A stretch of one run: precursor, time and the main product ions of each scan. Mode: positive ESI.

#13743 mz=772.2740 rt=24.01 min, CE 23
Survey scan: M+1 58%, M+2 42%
# mass/charge | INTENSITY
107.9671 | 64
167.8497 | 68
213.1105 | 63
221.0851 | 100
274.2072 | 60
278.1995 | 55
602.0433 | 68

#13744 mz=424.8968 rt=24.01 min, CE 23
# mass/charge | INTENSITY
56.0796 | 80
56.9932 | 86
60.9994 | 80
69.0308 | 84
69.9564 | 83
74.0452 | 76
97.0484 | 77
148.1665 | 79
211.7647 | 79
308.7704 | 83
342.1522 | 85
365.4277 | 100

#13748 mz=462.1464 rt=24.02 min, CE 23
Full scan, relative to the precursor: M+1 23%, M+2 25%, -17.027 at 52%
# mass/charge | INTENSITY
95.9469 | 77
214.8941 | 69
274.8431 | 70
304.7986 | 75
308.6623 | 81
373.4301 | 100
380.9980 | 82
431.9742 | 84

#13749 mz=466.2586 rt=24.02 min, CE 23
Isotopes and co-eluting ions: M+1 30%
# mass/charge | INTENSITY
50.8725 | 81
53.7612 | 82
57.6553 | 75
62.6791 | 83
72.5890 | 87
134.4027 | 94
260.3610 | 93
393.9541 | 100

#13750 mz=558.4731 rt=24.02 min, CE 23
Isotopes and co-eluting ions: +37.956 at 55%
# mass/charge | INTENSITY
143.0421 | 100
224.2347 | 91
316.3093 | 85
435.4883 | 92
476.3401 | 90
513.8508 | 95

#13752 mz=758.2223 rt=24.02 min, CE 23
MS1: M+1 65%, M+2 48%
# mass/charge | INTENSITY
80.9480 | 5
91.0574 | 6
149.0447 | 9
167.0555 | 11
221.0847 | 13
225.0428 | 7
239.0951 | 18
281.0509 | 35
295.1027 | 6
299.0617 | 100
341.0183 | 11
355.0706 | 39
359.0287 | 33
369.1219 | 6
415.0366 | 39
429.0889 | 70
435.3297 | 5
503.1069 | 63

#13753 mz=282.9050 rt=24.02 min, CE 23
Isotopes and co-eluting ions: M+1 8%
# mass/charge | INTENSITY
75.9882 | 78
81.0220 | 79
123.1240 | 85
125.0009 | 80
190.0413 | 82
209.9116 | 74
226.9812 | 100

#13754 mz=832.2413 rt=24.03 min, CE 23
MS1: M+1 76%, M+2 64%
# mass/charge | INTENSITY
88.9783 | 8
88.9957 | 7
146.1764 | 7
149.1179 | 7
152.1838 | 7
221.0850 | 12
239.0954 | 21
281.0505 | 10
299.0620 | 28
355.0701 | 100
359.0282 | 12
372.3055 | 7
373.0792 | 8
415.0374 | 15
429.0900 | 18
503.1067 | 12
512.8750 | 8
798.0245 | 9

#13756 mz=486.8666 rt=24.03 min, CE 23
# mass/charge | INTENSITY
56.8896 | 80
117.8600 | 77
316.7050 | 88
333.1101 | 90
387.1186 | 95
387.1516 | 88
461.0066 | 100
478.1515 | 94

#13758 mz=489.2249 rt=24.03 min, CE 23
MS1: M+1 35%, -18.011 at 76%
# mass/charge | INTENSITY
53.7339 | 8
70.9472 | 8
73.6241 | 9
83.6362 | 8
108.7842 | 9
114.6293 | 8
118.2301 | 8
118.7546 | 9
157.8158 | 9
159.7272 | 10
489.2247 | 100

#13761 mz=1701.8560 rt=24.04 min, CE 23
# mass/charge | INTENSITY
212.9238 | 84
358.4457 | 79
371.4833 | 77
612.2733 | 77
794.1266 | 100

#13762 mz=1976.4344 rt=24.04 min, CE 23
# mass/charge | INTENSITY
236.4944 | 80
349.9477 | 91
366.3013 | 76
383.1153 | 71
414.0223 | 88
432.2163 | 83
581.2737 | 94
1215.6011 | 99
1240.6962 | 100
1761.6029 | 97

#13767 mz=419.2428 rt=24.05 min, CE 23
# mass/charge | INTENSITY
59.8991 | 75
103.0238 | 74
181.9708 | 100
186.9162 | 76
207.1056 | 93
208.9135 | 77
340.3662 | 76

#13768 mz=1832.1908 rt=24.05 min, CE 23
# mass/charge | INTENSITY
161.5867 | 76
180.8148 | 80
192.4853 | 73
222.2191 | 75
229.1423 | 73
379.0312 | 85
411.4684 | 76
442.9021 | 97
586.3275 | 84
934.3000 | 88
1370.4281 | 91
1444.7023 | 91
1565.0359 | 83
1661.8950 | 90
1754.8182 | 100

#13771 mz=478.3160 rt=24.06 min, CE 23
# mass/charge | INTENSITY
80.7741 | 78
102.3147 | 74
107.9942 | 69
114.0968 | 79
114.5238 | 85
140.3031 | 78
156.4249 | 100
200.9760 | 71
257.4797 | 81

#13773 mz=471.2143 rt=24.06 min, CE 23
# mass/charge | INTENSITY
62.0515 | 28
79.9365 | 32
82.0952 | 30
123.0629 | 27
148.8634 | 28
158.1011 | 27
252.7149 | 36
395.3915 | 30
443.7947 | 27
471.2146 | 100

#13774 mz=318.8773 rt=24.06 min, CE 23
# mass/charge | INTENSITY
77.0978 | 85
88.9780 | 87
102.9968 | 78
135.8180 | 82
176.1636 | 77
206.9290 | 100
241.2108 | 86

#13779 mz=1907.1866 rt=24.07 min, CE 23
# mass/charge | INTENSITY
188.1319 | 78
228.9328 | 85
251.6014 | 96
301.7044 | 73
702.5547 | 88
702.8824 | 100
980.2428 | 82
990.3418 | 82
1003.4651 | 93
1844.6787 | 77

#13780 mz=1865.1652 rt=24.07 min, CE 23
# mass/charge | INTENSITY
161.1393 | 81
188.2768 | 85
249.4453 | 79
302.9674 | 75
369.4696 | 82
637.6885 | 83
648.7837 | 80
685.4737 | 87
818.0038 | 100
830.6895 | 71
910.7590 | 91
1571.8750 | 96

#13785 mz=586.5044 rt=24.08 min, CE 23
# mass/charge | INTENSITY
65.5230 | 87
65.7849 | 90
71.0858 | 96
82.3483 | 100
89.1506 | 81
89.8298 | 76
95.1828 | 82
97.2471 | 80
131.2323 | 76
161.7100 | 100
301.5945 | 73
445.8253 | 89

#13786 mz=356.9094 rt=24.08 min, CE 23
# mass/charge | INTENSITY
58.0169 | 60
65.0143 | 48
81.9153 | 54
232.8905 | 62
250.9536 | 44
285.2938 | 48
287.0065 | 100

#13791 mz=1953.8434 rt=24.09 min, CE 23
# mass/charge | INTENSITY
228.9923 | 90
350.7577 | 93
660.1823 | 97
1085.2285 | 100

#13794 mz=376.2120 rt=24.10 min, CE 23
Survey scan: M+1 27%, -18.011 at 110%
# mass/charge | INTENSITY
87.9820 | 100
127.1562 | 86
168.9053 | 94
249.1563 | 89
358.6544 | 84

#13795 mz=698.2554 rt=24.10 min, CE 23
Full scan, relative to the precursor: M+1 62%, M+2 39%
# mass/charge | INTENSITY
106.1011 | 32
126.0369 | 38
146.1115 | 35
168.0615 | 33
179.1163 | 32
295.1042 | 57
369.1221 | 100
479.2170 | 35
592.9072 | 35

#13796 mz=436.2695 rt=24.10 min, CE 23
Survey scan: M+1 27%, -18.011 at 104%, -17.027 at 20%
# mass/charge | INTENSITY
50.1268 | 100
67.5988 | 84
103.5732 | 82
123.7400 | 79
203.3557 | 75
209.8731 | 76
331.9162 | 77
384.9658 | 89

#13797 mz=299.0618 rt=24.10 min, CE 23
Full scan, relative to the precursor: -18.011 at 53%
# mass/charge | INTENSITY
75.8862 | 60
108.0797 | 63
118.0489 | 65
195.9362 | 65
247.2696 | 63
299.0611 | 100

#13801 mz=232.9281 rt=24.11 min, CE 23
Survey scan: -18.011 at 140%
# mass/charge | INTENSITY
53.0014 | 80
57.9079 | 84
116.1428 | 72
118.8991 | 73
129.0582 | 79
149.9806 | 74
205.2453 | 89
209.0201 | 100
232.9285 | 81

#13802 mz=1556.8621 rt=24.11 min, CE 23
# mass/charge | INTENSITY
150.3942 | 90
229.1920 | 93
289.6594 | 100
330.1828 | 97
365.0934 | 85
615.6987 | 89
863.7963 | 95

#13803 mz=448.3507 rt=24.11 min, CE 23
# mass/charge | INTENSITY
79.3751 | 81
142.4059 | 75
151.4500 | 83
165.6584 | 85
293.5416 | 100
347.9167 | 74
387.7624 | 74

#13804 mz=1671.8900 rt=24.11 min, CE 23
# mass/charge | INTENSITY
168.1605 | 82
226.4161 | 72
315.0400 | 86
326.7269 | 99
501.4386 | 81
591.2838 | 86
658.3124 | 81
1012.9359 | 100

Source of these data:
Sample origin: Homo sapiens
Instrument: Thermo Orbitrap Exploris 240
Preparation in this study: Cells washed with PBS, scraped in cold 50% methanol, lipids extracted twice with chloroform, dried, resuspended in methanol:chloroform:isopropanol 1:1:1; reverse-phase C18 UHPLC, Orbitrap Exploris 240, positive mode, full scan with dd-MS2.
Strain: HFF-hTERT fibroblasts
Material: cultured fibroblast cells
Time: 72 hours post infection
Treatment: HCMV infection (TB40/E-GFP)
Dataset: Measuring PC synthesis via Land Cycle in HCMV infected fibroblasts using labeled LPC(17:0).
